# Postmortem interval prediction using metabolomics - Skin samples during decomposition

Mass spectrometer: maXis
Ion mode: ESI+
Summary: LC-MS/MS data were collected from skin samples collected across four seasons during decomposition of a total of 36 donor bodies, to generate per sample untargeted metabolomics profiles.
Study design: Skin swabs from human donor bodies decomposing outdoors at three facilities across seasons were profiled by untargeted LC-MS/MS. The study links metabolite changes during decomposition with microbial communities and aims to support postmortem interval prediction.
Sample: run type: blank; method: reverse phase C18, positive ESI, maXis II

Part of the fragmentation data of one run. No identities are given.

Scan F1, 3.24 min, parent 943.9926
peak_mz: [943.9896, 678.0297, 316.9140, 233.0684, 519.0663, 337.1016, 305.9894, 352.8456, 337.0873, 491.9733, 626.0346, 630.6606, 663.2849, 327.1998]
RelativeIntensity: [100, 8, 6, 6, 5, 5, 5, 5, 5, 4, 4, 4, 4, 4]

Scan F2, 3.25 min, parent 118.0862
peak_mz: [118.0876, 117.9469]
RelativeIntensity: [100, 24]

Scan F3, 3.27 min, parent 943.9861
peak_mz: [943.9913, 545.9575, 339.2244, 365.1262, 941.0630, 451.9134, 357.2262, 628.6862, 337.0880, 480.4886, 767.9732, 450.7205, 662.3167, 233.0639]
RelativeIntensity: [100, 12, 11, 10, 9, 9, 9, 8, 7, 7, 7, 7, 7, 7]

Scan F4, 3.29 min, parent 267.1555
peak_mz: [267.1551, 265.2508, 215.0254, 105.0386, 137.0970, 183.1123, 128.9985, 225.1844, 178.1646, 257.0770, 243.0563, 247.2426, 248.2546, 249.1858]
RelativeIntensity: [100, 27, 19, 16, 15, 14, 13, 12, 12, 12, 11, 11, 10, 9]

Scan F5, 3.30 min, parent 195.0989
peak_mz: [195.0969, 171.0721, 152.9239, 179.0456]
RelativeIntensity: [100, 23, 17, 14]

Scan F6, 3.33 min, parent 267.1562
peak_mz: [267.1541, 265.2577, 249.1147, 95.0840, 81.0734, 239.1472, 207.0951, 248.0852, 99.0415, 139.0699, 208.9991, 245.0415, 261.0433, 265.0430]
RelativeIntensity: [100, 15, 13, 13, 13, 13, 13, 13, 12, 12, 12, 11, 10, 10]

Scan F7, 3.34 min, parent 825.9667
peak_mz: [825.9667, 693.9114, 337.9146, 581.9340, 364.8832, 332.9324, 583.9232, 451.9173, 539.9196, 822.0261, 234.0598, 281.8651, 357.9123, 471.9166]
RelativeIntensity: [100, 40, 37, 37, 27, 25, 25, 24, 24, 24, 23, 23, 22, 22]

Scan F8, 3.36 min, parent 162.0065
peak_mz: [105.0339, 148.5460, 101.0942, 139.9889]
RelativeIntensity: [100, 24, 16, 12]

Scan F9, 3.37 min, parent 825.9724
peak_mz: [825.9835, 693.9417, 823.0458, 469.9113, 233.0769, 585.9616, 823.4750, 178.9929, 581.9554, 693.8928, 331.0210, 340.9205, 315.9079, 312.9873]
RelativeIntensity: [100, 24, 22, 20, 15, 14, 14, 14, 14, 12, 12, 12, 10, 10]

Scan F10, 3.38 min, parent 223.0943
peak_mz: [223.0932, 207.1305, 204.0299, 148.1060]
RelativeIntensity: [100, 10, 9, 6]

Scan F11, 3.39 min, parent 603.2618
peak_mz: [365.1338, 261.1060, 337.1034, 366.1387, 339.2076, 233.0714, 585.5132, 392.9489, 261.0434, 285.1796, 262.1204, 266.9870, 163.0810, 409.0611]
RelativeIntensity: [100, 76, 44, 21, 21, 19, 19, 14, 14, 14, 13, 13, 12, 12]

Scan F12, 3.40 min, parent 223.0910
peak_mz: [223.0905, 219.0072, 172.9778, 187.0127]
RelativeIntensity: [100, 8, 7, 6]

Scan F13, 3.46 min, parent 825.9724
peak_mz: [825.9712, 245.8866, 228.8865, 337.8864, 181.9613, 581.9153, 568.9412, 693.8894, 808.3734, 292.9168, 494.0923, 469.9140, 248.9109, 315.8998]
RelativeIntensity: [100, 18, 17, 16, 15, 14, 14, 14, 13, 13, 13, 12, 12, 12]

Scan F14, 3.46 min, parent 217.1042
peak_mz: [160.9785, 199.1613, 180.0047, 179.9679, 105.0285, 178.9857, 215.0433, 118.9720]
RelativeIntensity: [100, 82, 73, 70, 61, 56, 51, 25]

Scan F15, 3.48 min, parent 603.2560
peak_mz: [365.1316, 261.1057, 366.1485, 337.1079, 357.2328, 291.0976, 215.0221, 340.2139, 340.2294, 105.0115, 197.0453, 559.3117, 343.2467, 337.0761]
RelativeIntensity: [100, 48, 26, 19, 12, 9, 9, 8, 8, 8, 7, 7, 6, 6]

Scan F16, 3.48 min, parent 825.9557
peak_mz: [91.0584, 823.0176, 695.9450, 581.7905, 227.9324, 355.9017, 263.9087, 291.9360, 579.9243, 377.8946, 353.9622, 238.9721, 337.1277, 572.2863]
RelativeIntensity: [100, 91, 85, 70, 68, 59, 56, 55, 55, 54, 53, 50, 48, 48]

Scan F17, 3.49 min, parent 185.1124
peak_mz: [185.1139, 163.1118, 142.9620, 181.1267, 161.0880, 167.0701, 139.1125, 164.8220]
RelativeIntensity: [100, 20, 8, 8, 6, 6, 5, 3]

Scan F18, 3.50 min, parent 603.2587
peak_mz: [365.1325, 366.1432, 366.1220, 261.1114, 337.1013, 243.0972, 300.0507, 407.0384, 261.0635, 567.1974, 347.0909, 366.0588, 291.1630, 309.0595]
RelativeIntensity: [100, 50, 37, 35, 33, 11, 10, 8, 8, 8, 8, 8, 7, 7]

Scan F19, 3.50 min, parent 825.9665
peak_mz: [825.9695, 693.9407, 245.8844, 581.9703, 449.9185, 335.9043, 244.8799, 263.9169, 392.0693, 822.0853, 229.9131, 309.0222, 424.9422, 265.9082]
RelativeIntensity: [100, 31, 27, 23, 19, 18, 17, 16, 16, 15, 15, 14, 14, 14]

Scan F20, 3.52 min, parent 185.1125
peak_mz: [185.1142, 163.1143, 145.0953, 145.1089, 107.0857, 99.0588, 181.1115, 181.1371, 116.0062, 105.0360, 95.0060, 107.0530, 164.1200, 165.1249]
RelativeIntensity: [100, 30, 13, 13, 9, 9, 8, 8, 7, 7, 6, 6, 5, 5]

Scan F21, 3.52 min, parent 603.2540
peak_mz: [365.1298, 337.0981, 366.1421, 261.1038, 339.2066, 367.1395, 407.0533, 286.0597, 321.1571, 472.9557, 282.9750, 338.1078, 267.0553, 390.0403]
RelativeIntensity: [100, 39, 27, 22, 17, 16, 15, 14, 13, 13, 11, 10, 9, 9]

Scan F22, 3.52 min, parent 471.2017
peak_mz: [261.1138, 233.0737, 397.9901, 255.1187, 449.2480, 249.0468, 261.0186, 261.0400, 449.1700, 263.1212, 129.1017, 271.1060, 265.1031, 337.1131]
RelativeIntensity: [100, 37, 26, 19, 15, 15, 15, 15, 14, 14, 13, 13, 12, 11]

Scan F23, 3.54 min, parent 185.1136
peak_mz: [185.1151, 163.1126, 181.1199, 112.9588, 95.0216, 146.0704, 144.1351, 163.0107, 180.0150, 145.1139, 159.0644, 176.0185, 145.1015, 162.0007]
RelativeIntensity: [100, 36, 14, 9, 8, 8, 6, 6, 6, 6, 5, 5, 4, 4]

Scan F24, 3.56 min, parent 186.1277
peak_mz: [163.1151, 164.1209, 151.0756, 181.1332, 145.1091, 169.0700, 125.0560, 163.0101, 181.0393, 182.1187, 179.9573, 135.0677, 181.8407]
RelativeIntensity: [100, 30, 26, 25, 22, 20, 19, 19, 16, 16, 13, 8, 5]

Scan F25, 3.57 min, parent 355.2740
peak_mz: [353.2211, 230.8295, 233.0714, 339.2895, 285.1547, 353.2602, 317.0085, 339.2262, 332.1977, 222.0405, 353.0073, 98.9627, 351.9399]
RelativeIntensity: [100, 58, 52, 52, 50, 48, 45, 45, 41, 34, 19, 18, 18]

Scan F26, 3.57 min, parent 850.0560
peak_mz: [808.0073, 807.9188, 583.9578, 236.9586, 389.0038, 640.3322, 809.0218, 636.3070, 364.9615, 641.1779, 607.9869, 327.1842, 205.1207, 718.7472]
RelativeIntensity: [100, 30, 26, 24, 24, 23, 23, 22, 22, 21, 18, 17, 17, 16]

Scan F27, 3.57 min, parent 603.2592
peak_mz: [365.1375, 337.1033, 366.1407, 261.1060, 339.2214, 291.1862, 436.0382, 261.0639, 262.1139, 338.1047, 233.0859, 291.1280, 231.0977, 340.2148]
RelativeIntensity: [100, 38, 37, 34, 16, 12, 11, 10, 10, 10, 10, 9, 9, 9]

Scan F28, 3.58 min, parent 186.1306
peak_mz: [163.1115, 186.1297, 181.1208, 167.1446, 153.0860, 97.0336, 164.1246, 116.0041, 108.0520, 162.9677, 143.0938, 170.0555]
RelativeIntensity: [100, 78, 22, 19, 16, 14, 14, 11, 10, 10, 9, 9]

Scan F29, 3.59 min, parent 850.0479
peak_mz: [808.0068, 807.8990, 675.9561, 248.9056, 175.9817, 337.0933, 217.0732, 543.9565, 810.0240, 627.9911, 324.9290, 655.9418, 330.0753, 451.9565]
RelativeIntensity: [100, 31, 29, 28, 27, 25, 22, 21, 20, 19, 18, 18, 17, 17]

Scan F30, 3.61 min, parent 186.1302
peak_mz: [163.1104, 186.1285, 163.9483, 163.0875, 117.9693, 181.1005, 127.0982, 170.0302, 164.1100, 181.9488, 128.0729, 150.0174]
RelativeIntensity: [100, 89, 12, 11, 10, 10, 10, 9, 8, 8, 7, 3]

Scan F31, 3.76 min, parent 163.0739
peak_mz: [163.0718, 105.0362, 104.9940, 127.0851, 106.0389]
RelativeIntensity: [100, 49, 18, 17, 15]

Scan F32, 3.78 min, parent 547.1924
peak_mz: [337.1034, 338.1096, 233.0780, 339.1133, 336.9879, 235.0842, 338.0357, 234.0833, 339.0760]
RelativeIntensity: [100, 20, 14, 4, 2, 1, 1, 1, 1]

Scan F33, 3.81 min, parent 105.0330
peak_mz: [105.0332, 105.0579]
RelativeIntensity: [100, 14]

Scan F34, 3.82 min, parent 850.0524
peak_mz: [808.0116, 808.9871, 850.0560, 388.1810, 232.9142, 807.9072, 441.0011, 675.9702, 337.0652, 408.8541, 724.9638, 696.0153, 249.0391, 276.9576]
RelativeIntensity: [100, 66, 34, 32, 28, 27, 24, 23, 22, 21, 21, 19, 19, 19]

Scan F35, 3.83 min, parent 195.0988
peak_mz: [195.0955, 109.1049, 177.1703, 106.0406, 176.9737, 189.0396]
RelativeIntensity: [100, 18, 15, 11, 10, 9]

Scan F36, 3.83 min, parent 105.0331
peak_mz: [105.0345, 77.0409]
RelativeIntensity: [100, 14]

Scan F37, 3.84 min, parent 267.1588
peak_mz: [169.1240, 265.2465, 263.0781, 189.0307, 249.1349, 243.0906, 245.0542, 250.2085, 240.1442, 263.0535, 203.1444, 203.0752]
RelativeIntensity: [100, 98, 96, 92, 85, 81, 77, 76, 72, 72, 70, 64]

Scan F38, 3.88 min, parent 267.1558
peak_mz: [267.1544, 243.1085, 95.0820, 256.0689, 160.9693, 243.0257, 251.1814, 177.1624, 261.0833, 97.0996, 233.1798, 191.1832, 239.0799, 191.0716]
RelativeIntensity: [100, 18, 18, 15, 15, 15, 15, 14, 13, 13, 12, 11, 11, 10]

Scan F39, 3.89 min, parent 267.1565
peak_mz: [267.1556, 249.1517, 149.0999, 247.2158, 245.0952, 221.0435, 239.0906, 249.1131, 200.0112, 265.1345, 263.0734, 197.0052, 159.9643, 209.7737]
RelativeIntensity: [100, 11, 11, 10, 10, 9, 9, 9, 8, 8, 7, 5, 4, 4]

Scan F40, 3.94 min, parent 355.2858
peak_mz: [199.1587, 122.0972, 331.1783, 313.2825, 222.0388, 353.2037, 105.0275, 196.9980, 311.0662, 287.1311, 310.9872, 353.2523, 277.2180, 343.0532]
RelativeIntensity: [100, 97, 85, 84, 81, 78, 73, 61, 61, 60, 60, 60, 58, 57]

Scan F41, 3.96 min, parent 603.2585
peak_mz: [365.1382, 366.1344, 261.1041, 337.0916, 233.0846, 337.0373, 365.0445, 267.0469, 338.1030, 328.0955, 284.9760, 321.1895, 295.0526, 395.0622]
RelativeIntensity: [100, 49, 41, 29, 22, 15, 13, 11, 10, 9, 9, 9, 9, 9]

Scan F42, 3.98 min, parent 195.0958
peak_mz: [195.0953, 189.0132, 170.9497, 167.0688, 122.0540, 137.0086]
RelativeIntensity: [100, 11, 9, 9, 8, 7]

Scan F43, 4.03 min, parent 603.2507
peak_mz: [365.1381, 261.1142, 337.1101, 366.1344, 339.2282, 395.0964, 263.1252, 178.9983, 301.2114, 366.0992, 201.0390, 265.0831, 395.0518, 548.9918]
RelativeIntensity: [100, 31, 16, 15, 12, 11, 10, 8, 8, 7, 7, 7, 6, 6]

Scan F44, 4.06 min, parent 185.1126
peak_mz: [185.1161, 179.0004, 163.0984, 163.1206, 144.1315, 145.0975, 180.0024, 123.0226]
RelativeIntensity: [100, 20, 19, 17, 9, 9, 8, 4]

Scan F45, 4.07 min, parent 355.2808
peak_mz: [355.2833, 129.0170, 81.0672, 118.0851, 337.1661, 319.2195, 160.9886, 186.2200, 285.3503]
RelativeIntensity: [100, 22, 20, 16, 15, 13, 9, 5, 5]

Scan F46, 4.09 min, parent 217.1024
peak_mz: [217.1031, 213.0448, 105.0330, 215.0214, 174.9572, 106.0373, 160.9787, 178.2206, 202.0710]
RelativeIntensity: [100, 27, 21, 18, 17, 16, 8, 8, 6]

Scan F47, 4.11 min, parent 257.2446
peak_mz: [163.0771, 152.0814, 239.1155, 141.1609, 190.9471, 239.1379, 247.0657, 164.0531]
RelativeIntensity: [100, 56, 54, 50, 46, 40, 35, 10]

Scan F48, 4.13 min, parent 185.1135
peak_mz: [185.1170, 163.1057, 127.0936, 167.0774, 164.1133, 173.8103, 161.0155]
RelativeIntensity: [100, 34, 16, 14, 11, 8, 4]

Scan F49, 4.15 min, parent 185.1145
peak_mz: [185.1162, 163.1111, 166.0435, 157.1104, 181.1102]
RelativeIntensity: [100, 24, 20, 12, 12]

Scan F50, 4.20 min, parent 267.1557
peak_mz: [267.1537, 124.1226, 243.0681, 249.1530, 183.1082, 250.1829, 133.1027, 181.1546, 169.1311, 255.1021, 221.1533, 230.0505, 135.0654, 188.2147]
RelativeIntensity: [100, 25, 20, 18, 17, 14, 14, 12, 11, 11, 10, 10, 5, 5]

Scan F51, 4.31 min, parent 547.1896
peak_mz: [337.1037, 233.0758, 338.1118, 339.0970, 234.0693, 265.0090, 366.1340, 541.8996]
RelativeIntensity: [100, 16, 14, 3, 2, 1, 1, 1]

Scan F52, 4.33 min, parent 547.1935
peak_mz: [337.1037, 338.1063, 233.0802, 234.0832, 337.0172, 339.1021, 233.0172, 338.0165, 336.8593, 115.9583, 301.1424, 338.8989, 177.1075]
RelativeIntensity: [100, 22, 10, 4, 2, 2, 2, 1, 1, 1, 1, 1, 1]

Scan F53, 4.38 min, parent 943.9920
peak_mz: [943.9952, 392.1102, 469.0388, 195.9498, 273.0149, 566.9981, 337.0901, 262.8919, 570.8682, 396.9791, 553.0745, 577.1412, 661.1009, 178.9913]
RelativeIntensity: [100, 9, 8, 8, 8, 8, 7, 7, 7, 7, 7, 7, 7, 6]

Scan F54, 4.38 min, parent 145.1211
peak_mz: [145.1183, 115.0772, 116.0778, 127.1095, 103.0629]
RelativeIntensity: [100, 15, 8, 8, 7]

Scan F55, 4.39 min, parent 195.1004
peak_mz: [195.0991, 107.0678]
RelativeIntensity: [100, 14]

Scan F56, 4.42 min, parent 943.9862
peak_mz: [337.0990, 185.0759, 663.3689, 367.2067, 275.1606, 432.9409, 663.3287, 618.8572, 198.0943, 424.4460, 634.2801, 627.3905, 925.3633, 580.9453]
RelativeIntensity: [100, 56, 48, 47, 38, 37, 35, 33, 32, 31, 29, 28, 25, 24]

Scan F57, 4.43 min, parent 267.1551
peak_mz: [267.1583, 85.1028, 173.1425, 251.1346, 263.0319, 87.0451, 137.1243, 225.0703, 95.0876, 186.9702, 135.1128, 243.0297, 237.0799, 251.1872]
RelativeIntensity: [100, 21, 19, 19, 17, 17, 17, 16, 16, 15, 15, 15, 14, 13]

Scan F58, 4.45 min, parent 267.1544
peak_mz: [267.1510, 251.1951, 265.1493, 183.1053, 215.1788, 227.0485, 210.1826, 195.0692, 191.1588, 245.0625, 231.1621, 177.1318]
RelativeIntensity: [100, 18, 15, 14, 14, 14, 13, 13, 12, 10, 9, 7]

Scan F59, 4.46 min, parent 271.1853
peak_mz: [271.1864, 211.2016, 105.0407, 149.0537, 229.2122, 234.1077, 252.2023]
RelativeIntensity: [100, 14, 13, 12, 10, 6, 4]

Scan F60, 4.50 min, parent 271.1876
peak_mz: [271.1848, 95.0874, 105.0263, 211.1965, 255.1160, 255.1383, 234.0453, 149.0570, 211.0924, 185.9203, 154.1304, 143.1114, 217.1989]
RelativeIntensity: [100, 27, 22, 19, 19, 18, 17, 17, 13, 11, 8, 7, 5]
